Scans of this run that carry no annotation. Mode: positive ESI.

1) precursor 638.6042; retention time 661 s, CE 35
# MAJOR
554.560
# MODERATE
470.712
# MINOR
596.593

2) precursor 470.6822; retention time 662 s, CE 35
# MAJOR
386.718

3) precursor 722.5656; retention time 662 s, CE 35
# MAJOR
638.461
# MODERATE
554.579
# MINOR
679.564, 680.548

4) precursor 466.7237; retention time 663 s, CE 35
# MAJOR
382.733
# MODERATE
380.667

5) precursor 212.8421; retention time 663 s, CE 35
# MAJOR
124.875, 147.998, 166.032, 167.075, 176.796, 195.046

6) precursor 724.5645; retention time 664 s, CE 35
# MAJOR
640.465
# MODERATE
556.542, 638.412
# MINOR
554.569, 681.570, 682.490

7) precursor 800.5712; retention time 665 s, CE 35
# MAJOR
632.519, 716.340
# MODERATE
548.461

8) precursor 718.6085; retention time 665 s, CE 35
# MAJOR
634.419
# MODERATE
550.402, 632.497, 633.748
# MINOR
464.666, 466.700, 548.545, 676.442

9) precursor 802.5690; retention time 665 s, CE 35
# MAJOR
634.373, 718.323
# MODERATE
550.402, 632.528, 716.392, 717.718
# MINOR
466.699, 548.471

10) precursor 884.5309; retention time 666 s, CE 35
# MAJOR
716.336, 800.156
# MODERATE
632.564
# MINOR
464.520, 548.493, 631.873, 801.007

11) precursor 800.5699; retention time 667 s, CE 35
# MAJOR
632.542, 716.334
# MODERATE
548.509
# MINOR
464.663

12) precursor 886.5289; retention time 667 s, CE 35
# MAJOR
718.482, 802.129
# MODERATE
632.496, 634.464, 716.411, 717.845, 800.347, 801.495
# MINOR
466.380, 548.553, 550.559, 715.793

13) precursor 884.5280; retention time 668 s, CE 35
# MAJOR
716.323, 800.228
# MODERATE
548.529, 632.428
# MINOR
460.394, 464.719, 546.581, 630.545

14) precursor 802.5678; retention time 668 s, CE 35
# MAJOR
634.397, 718.234
# MODERATE
632.419, 716.416
# MINOR
548.577, 550.399

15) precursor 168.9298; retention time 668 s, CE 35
# MAJOR
122.899
# MODERATE
84.913, 109.043, 127.086, 128.096, 151.132
# MINOR
124.934

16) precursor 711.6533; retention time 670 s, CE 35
# MAJOR
626.744
# MODERATE
542.822, 543.788, 627.848
# MINOR
410.975, 413.195, 459.044, 604.270

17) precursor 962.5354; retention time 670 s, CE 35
# MAJOR
794.507, 818.939, 827.298, 876.448, 902.682

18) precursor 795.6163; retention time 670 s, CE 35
# MAJOR
542.464, 543.500, 627.221, 710.476, 711.363
# MODERATE
375.357, 458.525, 459.401, 614.845, 626.402, 627.882, 712.021
# MINOR
290.841, 291.814, 413.107, 423.294, 453.140, 530.677, 596.831, 613.165, 629.675, 749.606

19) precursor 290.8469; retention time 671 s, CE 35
# MAJOR
206.814
# MINOR
122.815

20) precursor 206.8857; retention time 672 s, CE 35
# MAJOR
131.070
# MODERATE
85.054, 112.074, 130.152, 134.885, 151.074, 189.191

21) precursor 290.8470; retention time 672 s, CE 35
# MAJOR
206.804
# MINOR
122.894

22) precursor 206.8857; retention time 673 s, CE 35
# MAJOR
131.104, 189.147
# MODERATE
73.039, 147.000, 160.997, 164.045

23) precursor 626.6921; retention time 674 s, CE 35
# MAJOR
542.428
# MODERATE
458.492
# MINOR
520.587

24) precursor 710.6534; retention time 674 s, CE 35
# MAJOR
542.609, 626.819
# MODERATE
458.679, 541.825, 604.469, 625.791
# MINOR
290.927, 374.777, 457.862, 544.407, 566.682, 589.895, 590.929, 650.491, 664.551

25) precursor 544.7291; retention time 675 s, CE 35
# MAJOR
460.493
# MODERATE
290.842, 292.694
# MINOR
458.004, 484.784

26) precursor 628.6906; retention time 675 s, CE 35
# MAJOR
544.501
# MODERATE
460.465, 522.820, 542.486, 543.831
# MINOR
290.872, 292.779, 522.191, 545.240, 582.404, 583.013

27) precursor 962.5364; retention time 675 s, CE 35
# MAJOR
542.825, 710.694, 793.901, 814.412, 852.849, 878.291, 879.125

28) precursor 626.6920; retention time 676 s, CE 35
# MAJOR
542.433
# MODERATE
458.509
# MINOR
290.716, 520.557

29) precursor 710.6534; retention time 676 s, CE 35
# MAJOR
542.600, 626.426
# MODERATE
458.658, 541.935, 604.432
# MINOR
290.718, 374.189, 457.958, 544.525, 625.320, 646.411, 650.409

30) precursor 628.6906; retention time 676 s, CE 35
# MAJOR
544.499
# MODERATE
460.519, 542.694
# MINOR
207.044, 458.844, 462.874, 522.440, 582.721

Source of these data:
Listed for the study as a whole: Petroselinum crispum, blank sample
MS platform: LTQ-FT (Thermo Fisher Scientific)
Run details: organism: Petroselinum crispum; cultivar: Paramount; treatment: greenhouse grown, 15N labeled; tissue: shoot
Project: LC-MS analysis of parsley
